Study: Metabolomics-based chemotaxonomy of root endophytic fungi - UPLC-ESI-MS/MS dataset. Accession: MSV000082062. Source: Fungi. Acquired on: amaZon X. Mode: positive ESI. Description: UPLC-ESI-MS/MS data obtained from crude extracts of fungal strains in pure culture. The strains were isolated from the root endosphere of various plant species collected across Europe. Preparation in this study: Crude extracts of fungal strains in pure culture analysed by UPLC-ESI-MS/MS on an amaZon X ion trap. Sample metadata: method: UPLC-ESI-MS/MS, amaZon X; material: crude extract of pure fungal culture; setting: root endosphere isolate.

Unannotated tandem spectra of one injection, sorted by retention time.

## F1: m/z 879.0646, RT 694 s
265.083	5%
309.146	8%
315.249	9%
397.131	7%
441.195	7%
485.227	4%
679.237	11%
817.456	6%
861.478	100%
862.456	29%

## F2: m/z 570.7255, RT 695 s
177.086	4%
271.212	4%
315.121	5%
353.086	3%
371.168	38%
372.231	4%
553.305	100%
553.945	6%
554.333	28%
555.284	4%

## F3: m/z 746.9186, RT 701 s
271.195	8%
309.120	4%
315.228	6%
327.250	3%
547.264	15%
548.267	4%
642.404	4%
685.323	4%
729.397	100%
730.426	27%

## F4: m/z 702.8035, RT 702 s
221.120	4%
265.133	4%
271.178	6%
315.170	13%
353.177	5%
503.249	18%
597.343	7%
641.376	6%
685.380	100%
686.366	16%

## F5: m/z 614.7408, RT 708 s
271.217	6%
309.088	3%
314.898	4%
315.219	4%
415.199	23%
416.257	4%
553.331	4%
596.725	4%
597.335	100%
598.343	20%

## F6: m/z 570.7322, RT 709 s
177.058	3%
221.129	3%
271.067	4%
315.211	3%
371.213	13%
465.371	4%
509.263	2%
553.355	100%
554.350	23%
555.362	2%

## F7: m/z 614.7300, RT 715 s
177.071	4%
265.163	4%
271.205	6%
314.797	3%
315.149	7%
415.204	25%
416.265	5%
596.665	4%
597.363	100%
598.369	22%

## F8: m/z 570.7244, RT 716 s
177.043	4%
221.131	5%
271.100	5%
315.215	6%
371.199	15%
372.138	3%
552.780	3%
553.330	100%
554.301	24%
555.309	5%

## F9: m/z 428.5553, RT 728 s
182.147	31%
219.190	56%
233.201	38%
240.145	59%
247.181	97%
358.274	57%
400.240	89%
409.309	29%
410.260	100%
411.244	32%

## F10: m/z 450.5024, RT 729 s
236.010	32%
255.113	100%
256.121	17%
337.080	12%
393.267	10%
407.308	18%
409.107	15%
410.039	10%
432.185	13%
434.228	36%

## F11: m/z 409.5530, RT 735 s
199.098	8%
211.148	58%
212.145	11%
225.145	7%
251.116	10%
267.137	10%
269.163	100%
270.195	17%
285.177	11%
391.300	24%

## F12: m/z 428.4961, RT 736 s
182.115	42%
219.155	42%
233.160	53%
240.159	55%
247.147	73%
358.267	56%
382.215	36%
384.239	57%
400.197	85%
410.227	100%

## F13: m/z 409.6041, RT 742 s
211.099	79%
212.143	12%
225.080	8%
251.170	10%
267.169	8%
269.166	100%
270.190	20%
285.128	8%
391.282	47%
392.268	12%

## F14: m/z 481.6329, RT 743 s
283.162	7%
355.204	100%
356.189	30%
357.177	3%
407.226	3%
448.200	14%
449.206	7%
463.279	6%
465.294	42%
466.309	6%

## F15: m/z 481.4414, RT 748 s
283.112	11%
355.202	100%
356.193	24%
421.306	3%
448.254	16%
449.202	5%
463.212	9%
464.348	3%
465.313	48%
466.287	5%

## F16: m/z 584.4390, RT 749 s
177.133	2%
285.177	9%
300.145	3%
329.270	5%
371.172	16%
565.277	3%
566.455	5%
566.731	3%
567.329	100%
568.364	19%

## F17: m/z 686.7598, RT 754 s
221.093	5%
343.200	6%
459.212	18%
460.223	3%
581.408	5%
625.417	4%
666.642	7%
668.571	4%
669.408	100%
670.363	20%

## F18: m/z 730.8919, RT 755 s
221.074	5%
265.136	5%
343.155	8%
503.213	23%
504.180	8%
625.179	5%
712.747	6%
712.970	6%
713.460	100%
714.425	26%

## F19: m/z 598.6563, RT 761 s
177.050	3%
265.110	2%
283.090	3%
343.050	4%
371.207	22%
372.218	6%
493.320	3%
537.400	3%
581.361	100%
582.351	20%

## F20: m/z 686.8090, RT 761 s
221.143	4%
309.146	5%
343.143	4%
371.177	4%
459.223	18%
460.231	4%
667.634	5%
668.631	5%
669.415	100%
670.386	20%

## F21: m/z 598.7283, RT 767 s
177.066	3%
221.171	3%
299.007	3%
343.186	3%
371.195	26%
372.200	3%
493.399	4%
580.667	4%
581.353	100%
582.283	23%

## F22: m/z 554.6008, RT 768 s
177.076	3%
299.114	3%
327.181	17%
328.248	4%
343.049	3%
493.448	2%
537.330	100%
538.288	26%
539.293	5%

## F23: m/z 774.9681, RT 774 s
299.206	4%
309.095	5%
343.258	7%
459.206	3%
547.290	18%
669.437	5%
713.205	4%
757.449	100%
758.218	15%
758.487	18%

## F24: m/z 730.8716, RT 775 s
265.159	4%
299.202	8%
309.101	6%
342.983	4%
343.262	6%
353.154	5%
503.279	16%
669.491	5%
713.420	100%
714.374	27%

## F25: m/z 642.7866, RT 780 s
221.057	4%
299.242	5%
309.163	5%
343.151	8%
415.186	14%
416.247	5%
537.326	4%
581.387	4%
625.387	100%
626.350	21%

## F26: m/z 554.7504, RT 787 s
327.169	15%
328.146	2%
343.242	5%
449.336	2%
537.346	100%
538.333	29%
539.218	4%

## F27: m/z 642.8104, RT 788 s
283.144	5%
327.189	6%
343.075	6%
415.212	32%
537.230	8%
624.828	6%
625.361	100%
626.259	14%
626.542	7%
627.276	5%

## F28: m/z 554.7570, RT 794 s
177.117	2%
299.113	3%
327.191	17%
328.214	3%
343.168	4%
537.330	100%
538.311	26%
539.365	3%

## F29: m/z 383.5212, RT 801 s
151.168	25%
229.210	22%
341.137	100%
341.755	25%
342.194	22%
347.156	23%
360.740	20%
364.246	35%
365.428	35%
366.055	34%

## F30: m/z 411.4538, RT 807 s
191.110	26%
199.133	30%
267.182	67%
269.195	40%
285.164	98%
287.167	100%
315.211	40%
341.184	58%
393.271	94%
394.239	37%
